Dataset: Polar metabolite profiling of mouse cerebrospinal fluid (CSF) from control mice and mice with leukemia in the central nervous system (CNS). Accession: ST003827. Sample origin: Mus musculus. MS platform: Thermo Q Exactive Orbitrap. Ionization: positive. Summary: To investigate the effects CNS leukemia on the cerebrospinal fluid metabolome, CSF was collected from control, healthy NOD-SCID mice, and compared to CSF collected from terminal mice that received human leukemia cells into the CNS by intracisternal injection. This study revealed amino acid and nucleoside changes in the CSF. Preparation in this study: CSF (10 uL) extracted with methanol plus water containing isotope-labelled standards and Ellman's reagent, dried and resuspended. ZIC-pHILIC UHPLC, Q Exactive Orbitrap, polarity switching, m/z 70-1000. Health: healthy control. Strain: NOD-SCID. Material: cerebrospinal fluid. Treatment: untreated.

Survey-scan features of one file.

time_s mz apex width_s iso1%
1055 706.777 2.3e5 13 -
1055 796.773 2.1e5 18 -
1055 569.814 2.0e5 14 -
1055 611.806 1.8e5 13 -
1057 670.801 1.6e6 16 -
1057 608.801 1.5e6 14 -
1057 608.775 1.3e6 17 -
1057 546.802 1.3e6 21 -
1057 692.783 1.2e6 17 -
1057 714.765 1.1e6 17 -
1057 128.993 1.0e6 19 -
1057 436.840 1.0e6 21 -
1057 732.802 9.2e5 14 -
1057 736.747 6.5e5 19 -
1057 758.727 5.7e5 10 -
1057 715.797 5.3e5 11 -
1057 714.738 4.8e5 14 -
1057 776.765 4.8e5 17 -
1057 768.778 4.8e5 6 -
1057 777.796 4.7e5 11 -
1057 914.761 4.4e5 11 -
1057 673.804 4.3e5 13 -
1057 860.746 3.9e5 19 -
1057 684.796 3.8e5 14 -
1057 779.769 3.7e5 11 -
1057 704.805 3.6e5 13 -
1057 861.779 3.5e5 16 -
1057 651.823 3.2e5 10 -
1057 693.814 3.1e5 11 -
1057 672.801 2.9e5 8 -
1057 864.692 2.5e5 11 -
1057 748.772 2.5e5 19 -
1057 690.720 2.2e5 16 -
1058 440.837 2.5e6 21 -
1058 524.820 1.6e6 19 -
1058 674.746 1.2e6 17 -
1058 330.876 1.1e6 22 -
1058 134.081 7.8e5 58 -
1058 838.765 6.5e5 14 -
1058 757.787 5.1e5 13 -
1058 710.819 4.2e5 16 -
1058 766.805 3.1e5 10 -
1058 708.755 2.4e5 16 -
1058 589.823 2.3e5 14 -
1060 418.855 2.7e6 24 7
1060 224.912 1.7e6 24 -
1060 480.856 1.6e6 21 -
1060 586.820 1.4e6 21 -
1060 564.838 1.2e6 19 -
1060 268.901 1.0e6 24 -
1060 648.819 1.0e6 19 -
1060 542.856 1.0e6 21 -
1060 396.873 8.8e5 22 -
1060 816.783 7.3e5 11 -
1060 900.766 5.6e5 17 -
1060 440.942 3.1e5 19 -
1060 785.783 2.4e5 8 -
1060 916.735 2.0e5 10 -
1062 502.837 1.5e6 22 14
1062 754.783 7.7e5 16 -
1062 228.909 5.1e5 26 -
1062 374.866 4.2e5 16 -
1062 442.835 2.0e5 17 -
1063 312.891 1.2e6 24 -
1063 372.829 9.4e5 21 -
1063 540.793 2.8e5 14 -
1063 626.837 2.7e5 25 -
1063 624.749 2.5e5 16 -
1065 478.793 6.9e5 19 -
1065 350.847 4.3e5 21 -
1065 336.871 3.1e5 21 -
1065 434.829 2.9e5 22 -
1065 228.006 2.7e5 24 -
1065 144.932 2.5e5 16 -
1066 118.086 1.9e6 14 -
1066 584.757 4.2e5 19 -
1066 268.863 3.3e5 22 -
1066 144.921 3.3e5 10 -
1066 518.811 2.6e5 16 -
1066 124.087 2.5e5 18 -
1066 646.756 2.1e5 16 -
1066 602.793 2.1e5 19 -
1068 306.857 1.5e6 21 -
1068 88.076 1.2e6 19 -
1068 145.930 5.7e5 24 -
1068 186.918 4.6e5 24 -
1068 518.785 3.7e5 24 -
1068 180.964 3.2e5 37 -
1068 496.829 2.3e5 16 -
1068 686.776 1.9e5 14 -
1070 266.865 2.0e6 21 -
1070 115.123 1.4e6 18 -
1070 200.894 8.5e5 18 -
1070 412.821 7.2e5 22 -
1070 456.811 3.1e5 18 -
1070 308.856 2.3e5 14 -
1071 94.929 4.8e5 27 -
1071 144.922 2.7e5 15 -
1073 162.899 6.2e5 23 -
1073 140.971 3.7e5 42 -
